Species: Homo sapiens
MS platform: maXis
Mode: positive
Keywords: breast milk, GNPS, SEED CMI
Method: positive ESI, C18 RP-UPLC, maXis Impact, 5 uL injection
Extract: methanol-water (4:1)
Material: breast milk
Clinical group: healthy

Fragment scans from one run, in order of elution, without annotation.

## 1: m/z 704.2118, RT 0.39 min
145.0491[4], 163.0599[13], 325.1134[5], 353.0911[4], 362.0962[27], 365.1052[100], 366.1091[7]

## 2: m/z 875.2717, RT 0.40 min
353.0907[6], 362.0963[100], 363.0989[9], 533.1535[13], 533.6563[5]

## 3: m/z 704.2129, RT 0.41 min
145.0499[5], 163.0598[13], 325.1130[5], 353.0920[4], 362.0971[27], 365.1052[100], 366.1090[7]

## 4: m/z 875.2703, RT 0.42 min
353.0924[5], 362.0963[100], 363.0991[8], 533.1533[12], 533.6563[4]

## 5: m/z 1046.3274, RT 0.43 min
163.0593[5], 325.1114[4], 362.0965[100], 363.0982[8], 365.1066[13], 533.1534[36], 533.6570[15], 534.1538[5]

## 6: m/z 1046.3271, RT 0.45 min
163.0584[4], 325.1135[6], 343.1237[5], 362.0967[100], 363.0983[8], 365.1058[17], 533.1548[37], 533.6536[19], 534.1559[5]

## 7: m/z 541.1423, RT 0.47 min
97.0297[9], 127.0405[11], 163.0602[8], 174.9674[6], 176.9637[6], 198.9682[14], 216.9771[9], 228.9807[11], 234.9916[14], 237.0006[5], 258.9928[6], 270.9919[6], 271.0433[10], 276.9989[100], 289.0022[13], 289.0539[6], 295.0081[12], 301.0029[4], 309.1302[5], 319.0154[12], 331.0126[10], 337.0167[17], 338.0224[5], 370.0771[5], 379.0318[36], 397.0416[55], 399.0474[6], 456.0678[8]

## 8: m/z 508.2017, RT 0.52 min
103.0504[4], 120.0801[100], 121.0826[4], 131.0492[6], 138.0519[5], 149.0608[5], 163.0628[5], 166.0859[52], 167.0897[9], 200.0475[4], 365.1059[15]

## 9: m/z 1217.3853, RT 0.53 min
325.1142[7], 343.1190[5], 360.1425[3], 362.0970[100], 363.0948[10], 365.1078[9], 366.1374[4], 381.0862[4], 533.1555[78], 533.6559[28], 534.1601[12], 535.1537[5], 704.2061[8], 704.7186[4], 876.2842[6]

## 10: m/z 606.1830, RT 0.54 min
104.1046[6], 144.0309[5], 182.0369[18], 191.0384[6], 200.0441[7], 218.0992[8], 242.0556[11], 243.0309[10], 261.0958[7], 263.0597[20], 264.0701[49], 267.8102[6], 272.0637[20], 273.0830[6], 274.0546[6], 279.0435[9], 281.0706[16], 321.0521[11], 344.0855[10], 345.1103[6], 353.0909[17], 354.0998[14], 362.0960[100], 365.1039[17], 365.1561[6], 366.1157[6], 425.0841[6], 435.1327[20]

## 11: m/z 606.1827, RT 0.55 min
155.0233[4], 163.0594[4], 182.0307[7], 191.0388[13], 200.0432[13], 204.0900[7], 218.0995[7], 219.0126[4], 242.0543[5], 255.0593[19], 263.0609[13], 264.0105[4], 264.0715[37], 272.0617[20], 279.0448[6], 281.0744[8], 344.0875[5], 349.0955[4], 353.0943[21], 354.0886[4], 362.0957[100], 363.1047[4], 364.0938[5], 365.1071[6], 381.0738[11], 435.1230[19], 483.1078[4], 484.1009[6]

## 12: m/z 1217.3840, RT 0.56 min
163.0594[4], 325.1126[10], 343.1223[13], 360.1498[4], 362.0972[100], 363.1034[5], 365.1043[11], 533.1545[93], 533.6586[17], 534.1590[10], 534.6438[3], 535.1599[6], 704.2109[7], 704.7158[7], 876.2964[6]

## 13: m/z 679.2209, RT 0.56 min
337.1034[11], 362.1011[5], 365.1055[100], 366.1095[16]

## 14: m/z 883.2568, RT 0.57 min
91.0396[5], 127.0370[4], 145.0519[13], 204.9799[4], 271.0427[8], 276.9976[5], 289.0596[13], 294.0836[4], 295.0108[5], 306.0711[4], 337.0230[5], 349.0178[8], 352.0645[6], 360.0869[9], 361.0807[26], 369.0787[19], 370.0804[100], 371.0771[5], 372.0750[7], 379.0360[9], 397.0415[14], 435.1348[10], 541.1337[5], 541.6327[11], 619.1121[8], 620.1243[9], 737.1680[5], 739.1694[11]

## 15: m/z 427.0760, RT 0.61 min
124.9894[6], 126.0543[7], 152.9887[8], 161.0098[6], 170.9995[30], 177.0052[17], 189.0079[17], 191.0422[8], 195.0088[8], 198.0173[8], 198.9784[8], 201.0073[25], 209.0238[6], 213.0104[14], 219.0217[11], 231.0197[13], 237.9817[6], 242.0643[7], 243.0155[9], 244.9943[6], 261.0291[100], 279.0373[88], 280.0474[10], 297.0495[8], 306.0773[6], 321.0513[8], 322.0469[7], 353.0933[7]

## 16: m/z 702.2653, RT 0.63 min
145.0500[6], 163.0593[27], 263.0606[4], 272.0639[7], 281.0720[6], 325.1129[10], 353.0904[15], 362.0959[100], 363.0997[6], 365.1056[12]

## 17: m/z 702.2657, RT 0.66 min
145.0497[6], 163.0595[18], 263.0598[7], 272.0655[8], 281.0745[5], 325.1187[4], 353.0921[18], 362.0966[100], 363.0992[4], 365.1045[13]

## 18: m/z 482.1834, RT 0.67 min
96.0754[10], 140.0674[100], 141.0754[7], 155.9485[10], 159.0201[5], 169.0957[5], 174.9715[6], 180.0109[6], 189.0085[14], 198.0288[5], 199.0195[5], 204.9766[5], 207.0349[9], 213.0360[7], 220.1158[11], 242.0250[5], 245.9766[5], 251.0606[6], 258.9973[7], 265.0046[5], 277.0057[10], 279.0309[6], 280.0016[7], 280.0347[5], 313.0643[7], 322.0602[6], 359.0079[6], 463.5064[7]

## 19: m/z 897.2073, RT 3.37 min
116.0697[43], 129.0990[22], 183.1488[33], 185.0896[14], 202.1211[22], 211.1462[20], 240.1323[20], 258.1449[15], 295.1383[15], 298.1753[18], 309.1569[33], 327.1636[29], 343.2326[15], 353.2246[17], 354.1958[15], 370.1672[17], 371.2286[100], 372.1837[14], 372.2343[19], 413.2072[15], 441.2151[29], 556.2670[14], 850.6931[17], 867.9351[14], 868.4373[14], 868.9502[14], 871.9359[23], 897.2108[25]

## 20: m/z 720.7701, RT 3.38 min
101.0722[20], 110.0717[27], 116.0705[94], 129.1016[20], 153.1042[21], 157.0961[20], 171.1144[25], 183.1487[52], 187.1079[21], 197.1647[23], 199.1064[21], 201.1031[29], 202.1180[19], 211.1442[44], 240.1351[52], 295.1392[22], 298.1758[35], 309.1556[36], 313.1488[19], 327.1657[33], 353.2174[44], 370.1748[33], 371.2276[100], 413.2142[20], 468.2722[21], 581.3661[34], 650.3835[27], 668.3933[39]

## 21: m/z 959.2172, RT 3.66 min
143.1181[6], 183.1487[13], 184.1566[4], 189.1210[4], 211.1434[27], 286.1754[100], 287.1747[8], 311.2312[4], 385.2397[5], 386.2456[5], 401.2350[5], 429.2629[4], 507.8141[4], 540.3380[5], 571.4560[4], 629.3543[5], 667.3011[5], 672.3290[4], 723.6888[4], 738.3436[5], 750.1127[6], 795.6822[4], 825.8970[4], 830.8829[5], 858.4180[6], 888.4191[5], 944.5056[4], 957.6871[4]

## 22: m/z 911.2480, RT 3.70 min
84.0792[6], 86.0954[6], 120.1044[5], 175.0754[6], 183.1473[28], 189.1241[13], 190.1283[8], 201.0909[7], 211.1418[19], 233.1632[18], 238.1649[5], 240.1326[6], 261.1563[21], 269.1205[5], 286.1741[100], 287.1776[22], 288.1866[7], 303.1801[6], 311.1725[7], 332.1958[12], 385.2492[5], 625.9952[8], 628.8984[6], 754.1758[8], 812.0620[7], 830.8065[9], 901.9365[6], 908.9728[7]

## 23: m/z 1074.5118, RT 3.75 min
86.0989[8], 135.0030[5], 183.1492[23], 203.0503[5], 211.1428[32], 258.1090[5], 286.1782[100], 286.2356[7], 287.1781[18], 315.1279[5], 366.1276[6], 385.2461[9], 480.9885[6], 644.0143[6], 650.2706[5], 769.3474[5], 774.8581[5], 774.9990[5], 776.0088[6], 777.0087[5], 868.7156[5], 869.4016[5], 897.7319[5], 939.7729[8], 940.0937[7], 940.4268[10], 979.1169[12], 979.8175[9]

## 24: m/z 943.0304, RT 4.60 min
169.1306[54], 183.1499[100], 185.1641[93], 197.1301[50], 205.1177[59], 211.1438[80], 213.1592[80], 226.1175[52], 230.1129[34], 233.1255[34], 280.1652[72], 282.1819[38], 298.1780[35], 310.2102[73], 325.1863[42], 354.1775[77], 365.2040[34], 396.2199[44], 415.2604[37], 426.2319[37], 448.2316[48], 453.2455[89], 552.3123[79], 572.3286[53], 729.4050[37], 762.4448[32], 862.4693[54], 875.5292[36]

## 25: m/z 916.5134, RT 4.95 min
129.1012[12], 169.1317[21], 183.1501[43], 198.1234[19], 200.1384[13], 205.1158[13], 211.1453[27], 226.1183[100], 241.0967[12], 245.1299[15], 323.1664[16], 324.1726[12], 325.1838[19], 327.1654[14], 354.1779[31], 383.2264[12], 426.2336[15], 436.2500[32], 440.2552[16], 453.2527[16], 547.5663[12], 598.2993[18], 604.3349[13], 624.3726[18], 625.3710[26], 663.4030[12], 729.4016[19], 862.4781[15]

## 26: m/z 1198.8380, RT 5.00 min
110.0730[15], 159.0913[16], 183.1479[29], 198.1247[23], 204.0890[17], 211.1499[25], 212.1466[20], 226.1193[100], 226.1546[21], 244.1638[23], 260.1128[16], 309.1553[21], 323.1704[33], 327.1631[33], 408.2574[16], 436.2578[71], 437.2587[15], 469.2767[27], 470.2427[25], 470.2763[23], 511.2864[20], 598.2933[30], 624.3751[25], 625.3843[31], 640.3736[18], 687.3772[38], 687.8816[56], 1059.6144[35]

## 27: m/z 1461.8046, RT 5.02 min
183.1474[19], 198.1248[36], 211.1439[43], 226.1206[92], 257.1250[28], 309.1601[16], 323.1696[39], 327.1671[19], 408.2618[29], 422.2424[21], 436.2563[100], 437.2591[18], 440.2518[31], 452.2874[21], 470.2477[21], 471.2445[16], 487.2638[15], 511.2881[60], 533.2978[19], 598.3053[27], 599.3094[23], 624.3784[42], 625.3733[15], 697.3651[32], 1059.5995[26], 1060.6270[24], 1143.6439[26], 1190.1854[19]

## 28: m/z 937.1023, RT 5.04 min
101.0719[12], 115.0871[15], 120.0789[10], 183.1484[56], 198.1260[26], 199.1068[12], 211.1423[39], 217.1328[19], 226.1183[100], 226.1503[13], 227.1228[14], 233.1280[14], 242.1499[10], 260.1049[12], 309.1573[14], 323.1725[36], 327.1694[13], 339.2014[12], 354.1759[28], 396.2251[13], 436.2552[28], 448.2339[14], 453.2402[15], 507.2276[17], 606.3627[12], 624.3694[21], 640.3772[12], 697.3674[12]

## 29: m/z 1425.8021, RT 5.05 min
183.1484[39], 198.1223[16], 211.1436[53], 226.1178[100], 226.1516[16], 323.1712[52], 327.1669[29], 388.1641[17], 408.2591[28], 436.2543[79], 437.2560[18], 440.2483[17], 470.2438[24], 487.2706[18], 493.2737[15], 511.2871[27], 598.3015[27], 624.3698[36], 640.3764[25], 697.3669[21], 893.9788[16], 1015.8198[15], 1016.0726[18], 1059.6139[21], 1189.9071[18], 1190.1628[22], 1190.4128[22], 1354.4305[20]

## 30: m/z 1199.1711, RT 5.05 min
101.0725[21], 110.0672[23], 183.1506[41], 198.1225[26], 211.1434[48], 226.1192[100], 226.1527[22], 227.1238[19], 286.1415[18], 299.1809[16], 327.1698[21], 339.1953[23], 422.2521[24], 426.2349[25], 436.2508[54], 437.2548[21], 453.2396[27], 470.2411[22], 473.2399[20], 493.2681[19], 511.2871[30], 598.3106[19], 624.3634[30], 640.3784[24], 687.3853[23], 753.4478[25], 1059.6150[27], 1061.6101[20]

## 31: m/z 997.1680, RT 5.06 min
110.0720[26], 115.0876[21], 169.0960[12], 169.1351[20], 183.1472[53], 198.1215[19], 211.1436[25], 217.1341[18], 226.1195[100], 226.1562[26], 227.1237[12], 245.1286[12], 282.1866[14], 309.1546[16], 323.1733[24], 324.1748[13], 354.1763[29], 410.2368[14], 436.2520[16], 453.2447[21], 484.7846[14], 507.2267[16], 511.2892[20], 624.3666[17], 631.3654[13], 640.3860[17], 753.4460[17], 894.4927[12]

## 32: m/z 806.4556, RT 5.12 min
84.0434[21], 120.0789[13], 169.1322[33], 183.1473[63], 197.1297[15], 198.1235[24], 211.1433[44], 212.1434[13], 217.1331[23], 226.1189[100], 226.1524[32], 227.1165[19], 233.1293[22], 245.1273[17], 261.1236[13], 323.1765[22], 327.1628[17], 339.1996[14], 354.1752[24], 436.2532[19], 440.2491[15], 444.2408[16], 550.3259[14], 552.3133[14], 640.3622[22], 640.8784[23], 748.3751[13], 753.4415[15]

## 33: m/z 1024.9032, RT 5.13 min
115.0836[14], 120.0796[13], 169.1323[15], 183.1486[35], 186.0800[15], 198.1211[20], 209.0901[13], 211.1461[51], 212.1457[14], 217.1317[17], 226.1187[100], 226.1552[15], 233.1252[15], 242.1499[17], 245.1260[19], 257.1244[15], 280.1607[16], 309.1602[17], 323.1725[26], 324.2316[13], 327.1631[14], 354.1751[16], 408.2614[16], 436.2560[21], 565.2982[14], 596.3726[16], 624.3661[22], 862.4705[13]

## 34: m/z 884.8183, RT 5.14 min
115.0846[13], 120.0819[10], 136.0755[13], 183.1492[36], 197.1281[11], 198.1246[13], 211.1423[54], 215.1350[12], 217.1326[15], 226.1182[100], 227.1018[16], 245.1275[21], 268.1316[12], 268.1604[15], 305.1580[10], 323.1756[17], 341.1807[16], 354.1754[14], 410.2349[13], 436.2531[19], 453.2477[21], 470.2430[12], 507.2213[12], 598.2962[13], 640.3719[13], 641.3641[10], 667.8074[10], 877.4880[10]

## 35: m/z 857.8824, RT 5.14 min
110.0723[15], 183.1497[48], 198.1227[22], 211.1422[52], 212.1414[17], 217.1346[18], 226.1176[100], 227.1209[11], 233.1273[14], 245.1292[12], 257.1237[14], 282.1813[13], 323.1703[38], 325.1848[12], 327.1670[19], 339.2006[16], 354.1767[22], 396.2255[12], 436.2560[19], 448.2288[12], 507.2216[24], 511.2831[13], 583.8331[19], 624.3661[16], 640.3752[28], 640.8837[15], 697.3757[14], 753.4463[24]

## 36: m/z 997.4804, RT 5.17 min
110.0703[15], 157.0997[15], 183.1497[60], 198.1234[24], 211.1456[50], 212.1479[14], 226.1177[100], 226.1537[16], 233.1261[14], 268.1309[27], 280.1652[16], 282.1776[16], 286.1395[29], 309.1518[15], 322.1795[19], 323.1715[35], 354.1803[27], 381.2151[27], 388.1642[15], 399.2201[16], 436.2573[27], 453.2442[28], 507.2219[17], 511.2924[18], 598.3036[17], 624.3688[30], 697.3683[24], 862.4779[18]

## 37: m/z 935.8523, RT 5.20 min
86.0991[13], 110.0719[21], 183.1459[33], 198.1218[20], 199.1051[11], 205.1125[11], 211.1419[37], 217.1310[17], 226.1182[100], 227.1206[14], 233.1288[12], 260.1010[11], 310.2119[14], 323.1865[12], 327.1680[15], 340.1852[14], 367.2338[14], 408.2346[11], 410.2397[17], 419.2260[11], 436.2482[14], 453.2474[13], 465.2698[11], 484.2559[14], 507.2256[15], 604.3469[15], 729.4157[12], 919.4605[13]

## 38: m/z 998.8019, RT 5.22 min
115.0860[14], 183.1488[40], 185.0898[13], 198.1239[18], 211.1434[40], 212.1398[13], 217.1324[13], 226.1181[100], 226.1560[15], 268.1277[39], 280.1663[15], 286.1405[46], 323.1694[38], 339.1993[20], 354.1771[33], 371.2295[19], 381.2140[29], 399.2202[25], 436.2548[23], 437.2545[14], 452.2830[16], 453.2414[14], 511.2840[18], 568.8172[13], 598.2991[16], 624.3737[26], 625.3800[14], 697.3675[21]

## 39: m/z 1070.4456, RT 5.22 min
110.0703[16], 169.1359[16], 183.1477[60], 198.1215[17], 211.1439[55], 226.1177[100], 243.1437[16], 245.1278[15], 298.1780[21], 309.1516[20], 323.1719[44], 325.1835[22], 339.2044[14], 354.1795[37], 379.1758[15], 388.1659[17], 408.2643[15], 436.2523[21], 470.2503[17], 487.2676[21], 507.2223[19], 511.2841[35], 624.3661[22], 640.3820[16], 697.3719[16], 729.4133[14], 753.4360[15], 863.4851[17]

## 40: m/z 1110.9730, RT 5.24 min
136.0714[16], 169.1308[16], 171.1138[22], 183.1482[40], 197.1281[32], 198.1222[30], 211.1457[45], 212.1448[19], 226.1186[100], 227.1232[15], 245.1294[19], 268.1667[27], 270.1833[14], 323.1705[19], 340.1637[22], 354.1800[17], 363.1616[21], 396.2233[18], 410.2412[19], 416.2494[15], 425.2573[22], 436.2552[33], 471.2463[14], 480.3265[18], 598.2930[15], 697.3755[16], 1030.5399[14], 1059.6276[17]

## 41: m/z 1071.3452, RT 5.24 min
169.1319[29], 183.1477[48], 187.1434[14], 211.1439[38], 212.1439[21], 226.1175[100], 260.1053[15], 280.1655[18], 323.1706[25], 325.1871[19], 327.1697[17], 342.1829[26], 354.1798[21], 426.2386[19], 436.2544[26], 453.2459[30], 470.2422[22], 507.2253[17], 511.2937[18], 598.3070[23], 606.3532[14], 624.3666[39], 640.3738[20], 640.8808[18], 666.3538[16], 697.3719[18], 905.4897[20], 1060.6305[14]

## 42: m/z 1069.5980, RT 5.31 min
115.0851[24], 136.0754[19], 169.1324[21], 183.1493[38], 198.1247[22], 211.1433[60], 226.1197[100], 226.1560[23], 252.1077[14], 323.1720[16], 324.2320[15], 327.1656[21], 339.2072[15], 340.1733[14], 354.1712[15], 410.2346[20], 422.2363[14], 436.2499[25], 470.2469[20], 507.2280[19], 511.2908[23], 578.3271[17], 598.2983[16], 624.3683[36], 697.3745[15], 721.4371[14], 862.4736[20], 1060.6210[14]

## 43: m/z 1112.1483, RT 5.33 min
101.0724[35], 169.0956[25], 183.1486[42], 198.1341[18], 208.1152[14], 211.1427[36], 226.1179[100], 226.1572[18], 227.1176[25], 268.1647[34], 280.1625[16], 323.1707[27], 327.1674[18], 340.1905[14], 354.1756[19], 363.1573[14], 367.2372[16], 436.2514[47], 453.2524[32], 480.3142[14], 511.2878[17], 549.3375[16], 578.3006[18], 624.3732[23], 678.3939[16], 712.4145[18], 911.4901[19], 1060.6173[16]

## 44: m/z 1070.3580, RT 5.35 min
183.1491[64], 198.1233[19], 211.1443[50], 212.1465[13], 226.1179[100], 226.1525[30], 323.1757[20], 344.1973[17], 354.1754[12], 359.2037[12], 367.2300[17], 388.1632[12], 396.2181[12], 408.2200[14], 410.2413[14], 436.2530[30], 437.2490[16], 453.2473[23], 480.3116[15], 511.2872[22], 533.2956[12], 578.2850[14], 598.3042[19], 599.3190[12], 640.3823[13], 663.3883[15], 777.4620[12], 784.4425[12]

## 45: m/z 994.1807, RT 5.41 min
110.0691[21], 136.0733[10], 169.1305[15], 181.0967[13], 183.1504[26], 198.1264[14], 211.1452[34], 226.1187[100], 226.1560[13], 227.1216[11], 268.1668[12], 282.1770[12], 323.1707[25], 327.1699[15], 354.1753[16], 356.1911[10], 367.2377[10], 410.2375[14], 436.2570[16], 459.7271[12], 480.3224[12], 519.2824[10], 567.3169[10], 607.3685[11], 624.3680[18], 698.3701[13], 834.4905[10], 905.4894[11]

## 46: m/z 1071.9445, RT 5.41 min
120.0800[16], 169.0933[13], 169.1331[17], 183.1489[67], 185.1269[13], 197.1283[16], 211.1425[46], 226.1178[100], 240.0970[14], 243.1446[16], 257.1277[15], 261.1191[16], 298.1776[15], 323.1720[20], 354.1760[17], 379.2028[14], 379.2424[13], 410.2405[22], 436.2544[16], 453.2528[35], 487.2671[16], 507.2265[14], 511.2942[14], 598.2980[22], 640.3727[15], 669.3662[13], 753.4415[13], 1059.6300[21]

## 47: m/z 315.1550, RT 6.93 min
101.9365[6], 116.9791[5], 134.9416[5], 148.9977[6], 149.0569[8], 150.0604[5], 158.0224[6], 203.0485[6], 207.0505[5], 217.0679[5], 220.1680[5], 239.1283[16], 247.1736[5], 257.1046[6], 257.1452[29], 269.0854[5], 270.0153[5], 273.0802[6], 275.1534[100], 275.2903[5], 276.1582[8], 290.8517[6], 293.1634[40], 294.1676[9], 297.1876[5], 298.1819[5], 301.1205[7], 315.1533[6]

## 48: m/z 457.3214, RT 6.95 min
239.1313[23], 257.1409[25], 275.1526[100], 276.1578[25], 277.1608[3], 277.1847[11], 293.1625[53], 294.1691[4], 311.1737[8]

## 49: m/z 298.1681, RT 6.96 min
104.9096[5], 127.0742[4], 169.0270[4], 175.1122[5], 184.8600[5], 197.0261[5], 205.0645[6], 213.8661[5], 222.8825[5], 238.0963[5], 239.1300[13], 240.1351[4], 255.1027[5], 257.1429[26], 261.1365[10], 265.0174[5], 273.0461[7], 275.1525[100], 276.1544[14], 279.1434[15], 281.1417[5], 282.2434[6], 293.1572[27], 294.1667[7], 295.1768[5]

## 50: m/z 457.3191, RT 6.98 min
133.0095[3], 213.0346[3], 214.0385[5], 239.1321[23], 257.1400[19], 258.1441[4], 275.1534[100], 276.1576[10], 277.1474[4], 277.1821[7], 293.1639[35], 294.1766[6], 311.1800[5], 343.0900[4], 439.8450[3]

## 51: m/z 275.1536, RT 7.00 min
128.9849[4], 136.9313[3], 147.1342[3], 149.0222[3], 155.0380[3], 165.0088[6], 187.0286[3], 191.1102[3], 239.1274[19], 240.1377[9], 254.9984[3], 257.1408[31], 258.1431[4], 263.1212[3], 275.1522[100]
